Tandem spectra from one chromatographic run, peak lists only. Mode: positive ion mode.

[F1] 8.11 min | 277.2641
95.065:14 96.074:2 96.088:1 108.072:4 109.082:5 110.106:1 121.080:2 123.099:2 124.114:1 135.087:2 149.026:9 178.079:2 191.087:3 205.109:1 233.130:2 248.194:1 249.238:2 277.264:100

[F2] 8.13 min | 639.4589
99.045:2 125.060:1 153.054:1 171.017:1 199.022:1 221.180:1 229.104:3 232.899:1 264.271:1 283.262:1 311.303:1 322.072:1 329.202:1 329.244:2 330.214:1 330.243:1 355.257:3 356.265:1 510.255:1 601.388:1 636.346:1 637.334:1 639.456:100

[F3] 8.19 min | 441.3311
107.086:5 121.108:4 146.116:5 147.127:5 243.201:4 348.156:5 441.327:100

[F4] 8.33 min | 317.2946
102.097:5 108.051:6 108.074:6 108.987:5 109.078:26 110.087:5 121.077:5 122.088:5 135.092:13 149.057:5 149.108:22 151.110:5 161.128:6 163.129:9 177.142:7 178.148:5 191.160:9 192.098:5 205.173:8 218.186:8 219.190:14 233.194:7 261.233:8 300.207:5 317.294:100

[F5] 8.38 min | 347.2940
107.085:11 124.983:6 125.005:8 133.102:8 135.114:7 147.082:6 147.114:6 157.086:8 160.089:7 161.137:7 177.171:6 184.044:14 184.077:100 185.080:10 185.143:6 186.083:6 192.120:6 207.142:10 217.202:6 225.032:6 245.236:8 250.211:9 250.250:66 251.251:8 264.272:14 305.229:6 305.253:11 306.234:7

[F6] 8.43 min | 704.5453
145.104:2 158.083:5 159.120:3 184.074:100 185.075:7 185.137:3 199.147:3 209.134:10 212.129:2 213.163:6 215.178:2 223.148:2 225.162:2 226.954:3 227.143:12 227.181:5 241.198:2 255.174:2 293.221:2 309.257:2 319.239:14 320.248:2 337.251:29 338.251:9 412.282:44 413.288:14 414.287:3 430.289:2

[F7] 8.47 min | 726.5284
125.000:3 146.981:3 184.075:100 185.079:5 395.248:4 452.253:2 465.239:3 470.156:3 470.287:67 471.290:14 472.289:2 540.468:6 541.472:3 542.486:5 666.488:4 726.530:39

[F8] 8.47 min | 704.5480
125.004:3 158.084:3 184.074:100 185.077:7 209.133:3 226.949:2 227.141:4 227.183:3 319.241:4 337.247:10 412.282:14 413.285:5

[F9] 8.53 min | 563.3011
449.263:2 462.242:3 493.261:3 494.276:5 495.289:2 521.122:5 521.253:100 522.257:35 523.262:8 560.264:5 561.237:2 563.302:74

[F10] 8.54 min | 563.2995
462.244:4 493.261:3 494.269:3 521.252:100 522.257:36 523.266:6 560.252:3 561.277:3 563.301:62

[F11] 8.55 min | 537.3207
148.011:5 200.953:6 256.266:5 264.266:3 311.283:3 330.241:3 413.265:2 466.226:3 476.261:3 480.245:3 495.146:6 495.274:100 496.169:3 496.281:34 497.278:8 502.253:3 520.260:3 535.283:18 535.369:3 537.322:69

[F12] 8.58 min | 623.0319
135.006:7 216.913:5 226.953:6 245.935:6 248.982:5 289.945:10 289.999:7 290.925:7 301.141:5 311.951:5 331.956:14 333.949:6 351.958:10 353.937:11 353.978:5 373.963:6 393.932:10 393.967:20 413.943:11 413.981:15 415.969:22 455.980:22 457.985:17 475.995:24 477.005:7 477.993:38 478.980:7 510.273:15 511.289:6 539.859:6 539.920:12 540.001:85 541.002:20 558.018:31 621.426:5 623.033:100

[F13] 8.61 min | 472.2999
200.952:15 397.267:19 398.294:7 401.297:7 402.298:7 453.387:5 454.281:11 455.261:6 472.301:100

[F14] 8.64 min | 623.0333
125.987:6 186.959:5 245.943:6 250.913:8 265.942:7 270.978:6 289.935:7 290.917:6 291.938:6 292.920:7 329.952:6 331.949:9 351.924:6 351.963:15 354.934:6 373.959:6 393.968:30 395.967:7 413.977:26 414.974:9 415.967:13 455.990:29 457.977:10 475.993:25 477.988:36 478.955:6 478.995:8 510.287:28 539.915:6 540.004:100 541.012:13 542.003:5 557.944:7 558.015:36 559.036:9 623.031:96

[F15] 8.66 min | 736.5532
135.116:5 145.105:3 147.111:4 149.136:4 158.085:4 159.119:4 161.132:6 177.127:3 184.075:100 185.075:8 200.957:4 201.160:7 203.145:4 213.163:4 215.182:10 224.136:3 225.153:3 229.162:5 239.154:3 243.181:4 243.216:5 257.189:4 292.193:5 297.223:3 297.259:4 306.203:3 321.250:11 322.267:4 339.266:29 340.261:4 414.299:52 415.302:22 416.310:4 465.222:3 470.289:4 554.482:6

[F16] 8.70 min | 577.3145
476.257:2 507.270:2 535.268:100 536.271:38 537.276:7 577.314:81

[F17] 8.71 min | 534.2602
99.008:1 105.114:1 134.999:3 158.966:1 167.058:1 200.954:1 216.924:2 240.110:1 270.968:1 284.816:1 301.901:1 355.086:2 426.817:1 461.216:2 461.248:3 462.286:1 465.177:1 465.248:4 475.163:1 475.252:12 476.189:2 476.239:4 489.125:2 489.182:5 489.258:43 490.268:21 491.236:3 491.271:4 492.235:2 492.278:2 495.126:1 495.240:1 519.221:1 519.254:2 520.249:2 534.260:100

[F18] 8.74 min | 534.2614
125.067:2 135.003:6 148.034:2 164.924:2 200.955:5 204.020:2 252.880:2 270.978:4 361.248:2 447.244:2 461.234:2 463.282:2 465.233:7 466.242:2 475.149:2 475.254:14 476.248:3 489.147:2 489.261:48 490.269:17 491.261:5 496.280:2 534.262:100

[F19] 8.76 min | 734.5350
184.074:70 185.075:4 200.958:3 226.945:2 436.275:4 437.288:2 454.290:100 455.297:32 456.294:3 734.534:59

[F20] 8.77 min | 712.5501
125.002:5 146.982:25 149.128:5 158.082:7 184.074:100 189.122:5 201.160:9 211.151:7 213.160:5 215.181:16 225.168:5 227.180:7 229.157:11 229.197:7 239.183:5 252.159:10 253.164:5 257.193:11 297.215:6 321.255:15 322.259:6 339.208:5 339.268:38 340.272:16 414.297:93 415.302:25 510.281:10 528.473:19 529.481:8 530.484:13 531.481:7 542.489:6 652.472:9 653.461:5 654.481:16 655.488:6

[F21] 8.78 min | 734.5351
135.002:3 146.987:3 184.075:90 185.080:9 200.951:4 226.956:3 436.280:3 454.291:100 455.299:14 456.264:2 456.305:4 510.285:3 554.488:3 734.533:49

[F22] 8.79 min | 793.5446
146.983:35 164.008:5 164.997:3 173.123:3 184.076:68 185.070:5 218.920:3 226.954:6 321.830:3 385.259:4 465.234:4 520.488:4 520.512:6 542.487:100 543.491:38 544.495:7 611.459:4 613.478:4 613.512:5 632.794:3 655.488:3 662.441:4 664.437:3 666.281:3 666.334:4 666.483:87 667.379:6 667.482:40 668.496:12 724.562:4 725.453:10 725.560:57 726.557:31 727.525:7 727.569:12 738.511:3

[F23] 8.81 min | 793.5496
146.983:25 164.009:3 164.999:5 184.074:41 184.897:3 185.077:8 200.950:4 216.922:5 226.957:4 294.942:3 337.259:5 385.274:3 465.221:3 502.499:4 520.491:5 520.520:6 521.494:5 542.488:91 543.426:3 543.490:39 544.483:5 544.521:3 545.494:4 613.478:4 666.482:100 667.362:4 667.482:33 668.403:3 668.487:8 669.478:3 725.420:5 725.559:66 726.444:3 726.556:25 727.568:13 737.480:3

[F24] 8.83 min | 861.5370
104.110:4 146.985:26 184.085:6 226.946:8 404.901:5 438.792:4 469.330:4 476.240:5 542.324:5 542.359:5 542.422:18 542.490:65 543.501:16 545.502:7 550.281:5 593.425:4 613.271:6 619.460:4 666.240:4 666.484:100 667.047:4 667.445:25 667.494:29 668.485:13 681.516:5 725.554:90 726.467:7 726.556:39 727.586:18 737.400:5 776.480:4 777.342:5 798.478:6 801.559:5 803.530:6

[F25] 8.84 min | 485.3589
121.050:1 190.054:1 210.053:1 213.164:1 269.197:1 284.293:1 301.134:1 412.271:1 413.268:3 431.279:1 465.219:1 470.208:2 470.278:4 471.298:1 483.333:1 485.359:100

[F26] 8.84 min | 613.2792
135.121:3 159.127:3 165.076:3 225.044:3 226.954:7 255.227:4 283.174:4 283.261:35 284.269:9 311.290:5 487.214:5 510.275:4 511.281:4 512.212:4 513.206:3 544.272:6 571.233:100 572.236:38 573.242:5 610.576:4 611.529:5 613.282:91

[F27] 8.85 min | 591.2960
184.894:6 200.956:9 211.095:3 223.050:3 242.853:5 270.975:3 272.942:3 283.257:3 337.252:3 343.085:3 416.193:3 465.230:7 475.232:6 477.246:6 478.231:4 478.262:5 489.233:8 490.237:8 494.220:7 497.270:5 503.243:20 504.209:9 505.176:3 505.219:4 505.260:4 506.234:3 521.256:4 522.255:6 549.152:4 549.251:100 550.253:23 551.263:4 591.291:97

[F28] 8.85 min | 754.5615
146.982:4 174.962:2 184.074:65 185.076:5 226.949:2 395.245:4 452.276:4 470.201:7 470.288:100 471.291:25 472.294:5 476.264:3 485.362:3 510.283:2 542.501:3 666.493:2 667.486:2 725.541:2 754.560:77

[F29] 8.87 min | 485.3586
137.128:1 158.969:1 196.063:1 216.922:2 217.064:1 270.016:1 413.228:1 413.264:3 426.378:1 470.293:6 485.357:100

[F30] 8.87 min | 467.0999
107.093:1 119.088:1 135.002:2 145.102:1 157.107:2 161.131:1 173.134:2 178.099:1 181.091:1 199.144:2 203.148:2 209.128:3 213.165:2 214.168:2 225.159:2 227.149:4 228.141:2 239.185:1 241.194:1 243.169:1 264.261:1 281.176:1 281.200:1 295.240:1 309.264:1 319.244:3 320.250:2 337.255:5 338.258:2 412.212:1 412.283:6 413.281:4 414.291:1 430.286:1 465.224:4 467.097:100

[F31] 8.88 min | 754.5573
146.986:15 184.074:100 185.079:5 226.949:2 239.251:2 395.256:4 452.271:5 470.141:3 470.285:72 471.292:25 472.286:4 476.259:2 494.172:2 542.500:3 543.484:3 568.438:2 574.496:2 666.488:4 667.475:3 725.526:3 725.557:4 754.561:59

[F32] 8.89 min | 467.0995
107.088:2 135.007:3 145.111:2 147.113:2 147.142:2 148.120:2 158.074:2 160.123:2 170.103:2 176.114:2 177.097:2 183.113:2 185.132:3 186.099:2 187.148:2 199.151:6 209.131:5 213.131:2 225.171:3 227.138:7 227.183:6 239.182:2 293.232:2 295.247:3 319.225:3 329.163:2 337.257:7 338.249:2 358.236:2 412.287:11 413.284:2 414.292:2 430.293:3 465.173:2 465.241:4 467.099:100

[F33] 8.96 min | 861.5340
135.001:4 146.945:5 146.983:15 164.165:4 184.072:8 216.927:5 226.951:10 270.972:5 279.262:10 320.865:4 352.885:7 354.884:7 386.853:4 451.897:5 520.502:8 522.296:5 542.487:75 543.492:24 544.481:9 553.387:4 559.517:10 560.509:8 586.746:4 666.479:99 667.290:5 667.427:11 667.490:27 668.432:5 668.497:5 690.605:4 725.411:8 725.560:100 726.558:33 727.523:6 727.577:12 736.451:5

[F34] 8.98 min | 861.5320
107.089:6 146.959:10 146.985:40 175.146:5 179.179:5 184.070:9 216.926:7 226.955:7 270.987:8 279.269:14 286.917:5 337.277:5 458.139:5 502.501:5 520.508:5 521.377:6 542.489:91 543.396:8 543.488:34 560.269:6 666.338:9 666.481:97 667.481:35 668.482:8 690.430:5 725.423:10 725.553:100 726.477:7 726.563:42 727.563:13 728.561:5 732.493:7 732.530:6 733.511:8 785.701:6 802.534:5

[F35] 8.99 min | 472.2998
134.999:5 136.009:6 163.041:5 200.953:6 287.220:5 358.351:5 397.262:6 454.284:10 470.339:5 472.293:100

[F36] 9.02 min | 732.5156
184.075:18 185.080:3 200.952:2 454.293:4 476.272:100 477.274:23 478.282:4 732.520:49

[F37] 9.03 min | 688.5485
133.105:6 135.119:8 149.132:6 158.085:13 161.136:13 175.151:6 184.076:87 187.149:10 189.129:7 201.165:11 203.149:12 211.147:12 215.182:30 224.125:6 225.166:8 227.179:11 229.161:15 229.201:11 238.140:8 243.174:6 243.205:6 257.193:7 266.170:6 278.173:10 292.192:6 295.250:7 321.257:31 322.250:6 332.228:8 339.267:41 340.270:19 341.261:6 414.191:6 414.297:100 415.301:38 510.271:14

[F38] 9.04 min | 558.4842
158.948:4 158.965:16 184.877:7 216.917:8 218.914:6 226.951:11 261.074:3 264.264:4 282.274:4 287.991:3 295.943:3 300.292:4 318.294:4 494.287:9 558.479:100

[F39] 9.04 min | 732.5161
135.002:3 184.076:43 185.073:3 200.928:2 200.954:4 226.951:4 268.940:2 412.278:2 454.289:24 476.276:100 477.279:25 478.276:7 494.279:3 510.267:3 646.371:2 671.455:3 730.559:2 732.513:64

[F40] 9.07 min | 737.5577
135.009:4 158.964:3 164.009:5 180.161:2 184.072:33 200.955:12 216.930:2 226.946:8 270.981:4 379.267:3 385.241:2 436.290:3 454.290:100 455.198:6 455.287:25 456.288:6 465.218:2 477.251:3 477.329:2 478.279:3 510.284:2 542.502:2 597.476:5 598.470:4 599.507:4 734.508:3 737.556:42

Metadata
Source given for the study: animalia
MS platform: maXis
Preparation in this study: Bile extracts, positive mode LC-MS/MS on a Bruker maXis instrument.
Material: bile
Method: positive mode LC-MS/MS, maXis
Dataset: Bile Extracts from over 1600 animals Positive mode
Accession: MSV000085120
